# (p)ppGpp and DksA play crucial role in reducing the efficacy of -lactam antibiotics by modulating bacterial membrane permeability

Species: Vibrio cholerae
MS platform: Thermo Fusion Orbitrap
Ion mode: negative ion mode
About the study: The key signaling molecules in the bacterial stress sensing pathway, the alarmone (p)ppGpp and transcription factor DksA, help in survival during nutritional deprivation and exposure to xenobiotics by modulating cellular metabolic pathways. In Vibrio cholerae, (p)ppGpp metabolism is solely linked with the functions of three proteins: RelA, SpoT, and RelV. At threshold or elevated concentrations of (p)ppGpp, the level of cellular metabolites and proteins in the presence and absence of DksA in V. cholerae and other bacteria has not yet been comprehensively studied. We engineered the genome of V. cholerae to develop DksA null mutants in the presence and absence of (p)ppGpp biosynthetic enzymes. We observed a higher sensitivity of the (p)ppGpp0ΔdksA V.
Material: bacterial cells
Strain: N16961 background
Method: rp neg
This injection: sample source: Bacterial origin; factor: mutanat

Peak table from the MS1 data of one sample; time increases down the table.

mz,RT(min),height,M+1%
285.9087,4.06,3.5e4,-
252.9164,4.06,2.6e4,-
332.1465,4.06,1.6e4,-
236.9296,4.06,1.6e4,-
400.1112,4.06,8.7e3,-
91.2349,4.06,7.8e3,-
209.9190,4.06,7.5e3,-
931.0872,4.06,7.3e3,-
277.8769,4.06,7.1e3,-
449.5754,4.06,6.0e3,-
478.1141,4.06,6.0e3,-
216.8804,4.06,5.9e3,-
420.8415,4.06,5.5e3,-
922.1396,4.06,5.3e3,-
73.0293,4.06,5.0e3,-
192.9588,4.06,3.8e3,-
308.9163,4.06,3.3e3,-
101.9336,4.06,3.2e3,-
228.9634,4.06,3.1e3,-
267.8481,4.09,2.9e4,-
217.8656,4.09,2.9e4,-
229.8743,4.09,2.4e4,-
197.8898,4.09,1.1e4,-
136.8629,4.09,7.9e3,-
198.9364,4.09,5.9e3,-
167.8366,4.09,5.4e3,-
526.1303,4.09,5.2e3,-
370.8865,4.09,5.1e3,-
242.8876,4.09,5.1e3,-
162.8933,4.09,4.9e3,-
316.8747,4.09,3.9e3,-
237.9078,4.09,3.3e3,-
459.1734,4.09,3.3e3,-
191.9307,4.09,3.1e3,-
662.2167,4.12,2.6e4,-
735.3060,4.12,2.6e4,-
192.9288,4.12,2.6e4,-
146.9233,4.12,1.8e4,-
502.6318,4.12,1.6e4,-
307.8907,4.12,1.1e4,-
187.8736,4.12,7.1e3,-
320.8865,4.12,5.4e3,-
137.8989,4.12,5.4e3,-
302.8990,4.12,5.3e3,-
367.9067,4.12,5.1e3,-
217.8501,4.12,4.9e3,-
94.9249,4.12,4.9e3,-
320.8645,4.12,4.3e3,-
374.9066,4.12,4.0e3,-
375.8438,4.12,3.9e3,-
111.0086,4.12,3.7e3,-
146.0457,4.12,3.7e3,-
216.9373,4.12,3.4e3,-
240.9028,4.12,3.2e3,-
118.9322,4.12,3.1e3,-
169.8336,4.12,3.1e3,-
374.0872,4.15,2.8e4,-
233.9308,4.15,2.4e4,-
348.8594,4.15,9.6e3,-
148.9187,4.15,8.9e3,-
320.9038,4.15,8.7e3,-
614.6520,4.15,7.2e3,-
279.0737,4.15,6.4e3,-
630.1173,4.15,6.1e3,-
216.0514,4.15,5.9e3,-
161.8497,4.15,5.9e3,-
184.9159,4.15,5.5e3,-
297.9008,4.15,4.3e3,-
361.8725,4.15,3.4e3,-
169.0869,4.15,3.4e3,-
118.9924,4.15,3.3e3,-
215.8685,4.18,3.6e4,-
221.8425,4.18,3.4e4,-
205.8397,4.18,2.7e4,-
371.9011,4.18,2.0e4,-
179.9362,4.18,1.2e4,-
125.8730,4.18,1.2e4,-
223.8396,4.18,7.3e3,-
362.9411,4.18,6.8e3,-
439.8886,4.18,5.9e3,-
463.8962,4.18,4.7e3,-
219.8627,4.18,4.3e3,-
263.9556,4.18,3.9e3,-
266.8510,4.18,3.6e3,-
211.9145,4.18,3.0e3,-
560.1452,4.21,3.0e4,43
207.8367,4.21,2.8e4,-
257.9138,4.21,1.9e4,-
207.9186,4.21,1.6e4,-
353.8962,4.21,1.3e4,-
163.9413,4.21,9.9e3,-
209.8338,4.21,8.7e3,-
446.9062,4.21,6.5e3,-
226.9092,4.21,6.2e3,-
421.8837,4.21,5.9e3,-
224.9089,4.21,5.7e3,-
255.9220,4.21,5.4e3,-
302.1359,4.21,4.9e3,-
520.9106,4.21,4.9e3,-
112.0402,4.21,4.9e3,-
158.0458,4.21,4.8e3,-
324.8809,4.21,4.7e3,-
102.9334,4.21,4.5e3,-
350.9284,4.21,4.4e3,-
292.9090,4.21,4.1e3,-
460.8559,4.21,4.0e3,-
530.8661,4.21,4.0e3,-
76.0119,4.21,3.9e3,-
244.9855,4.21,3.9e3,-
148.9389,4.21,3.8e3,-
85.0293,4.21,3.4e3,-
283.9134,4.21,3.4e3,-
161.8756,4.21,3.3e3,-
225.8973,4.24,3.2e4,-
132.8677,4.24,3.0e4,-
599.6474,4.24,2.8e4,-
303.9137,4.24,2.6e4,-
354.1058,4.24,2.3e4,-
615.1116,4.24,2.3e4,72
243.8995,4.24,1.7e4,-
180.8996,4.24,1.6e4,-
462.0671,4.24,1.2e4,-
91.0121,4.24,1.0e4,-
443.8656,4.24,9.3e3,-
99.0449,4.24,8.3e3,-
307.8562,4.24,8.1e3,-
103.9200,4.24,8.0e3,-
245.8949,4.24,6.8e3,-
325.9012,4.24,6.1e3,-
221.9029,4.24,5.7e3,-
469.9133,4.24,5.3e3,-
392.8684,4.24,5.0e3,-
488.8288,4.24,4.5e3,-
232.8587,4.24,4.5e3,-
307.8960,4.24,4.1e3,-
232.9351,4.24,4.0e3,-
248.8873,4.24,3.8e3,-
162.9397,4.24,3.8e3,-
144.9431,4.24,3.5e3,-
286.9084,4.24,3.4e3,-
442.0526,4.27,2.0e4,-
468.5083,4.27,7.7e3,-
417.1015,4.27,7.6e3,-
164.9474,4.27,5.8e3,-
262.9119,4.27,5.3e3,-
134.9878,4.27,4.2e3,-
422.0934,4.27,3.2e3,-
192.0527,4.30,1.9e4,-
190.0180,4.30,1.2e4,-
343.1990,4.30,1.0e4,-
253.8270,4.30,7.2e3,-
241.8992,4.30,6.5e3,-
286.0489,4.30,4.6e3,-
284.8382,4.30,3.6e3,-
259.8163,4.33,2.8e4,-
633.1104,4.33,2.6e4,64
628.6366,4.33,2.6e4,-
315.8335,4.33,2.1e4,-
607.6430,4.33,1.8e4,-
317.8305,4.33,1.5e4,-
625.6293,4.33,1.3e4,38
621.6233,4.33,1.0e4,-
615.1393,4.33,1.0e4,-
649.1438,4.33,8.2e3,-
185.8657,4.33,7.1e3,-
664.6085,4.33,7.0e3,-
548.6557,4.33,4.7e3,-
190.0370,4.33,4.5e3,-
122.8940,4.33,3.4e3,-
90.9933,4.36,2.0e4,-
136.8921,4.36,3.3e3,-
374.0186,4.39,3.4e4,-
312.0674,4.39,2.5e4,-
427.0584,4.39,2.0e4,-
617.2267,4.39,3.8e3,-
584.1741,4.42,3.4e4,45
607.6702,4.42,2.1e4,51
90.7729,4.42,8.2e3,-
248.9221,4.42,7.3e3,-
139.0035,4.42,4.0e3,-
232.0592,4.45,3.4e4,-
573.6688,4.45,8.2e3,-
155.0348,4.45,4.4e3,-
610.6296,4.48,1.7e4,-
125.0355,4.48,1.6e4,-
346.1621,4.48,1.6e4,-
78.9589,4.48,9.0e3,-
147.9700,4.48,3.7e3,-
88.9879,4.48,3.1e3,-
111.0450,4.48,2.9e3,-
281.8539,4.48,2.7e3,-
261.8134,4.48,2.6e3,-
210.9497,4.51,8.8e3,-
618.6484,4.51,4.5e3,-
101.9336,4.51,3.8e3,-
470.5635,4.54,2.0e4,31
91.0138,4.54,1.7e4,-
760.2550,4.54,1.4e4,-
150.9828,4.54,1.3e4,-
197.8898,4.54,1.1e4,-
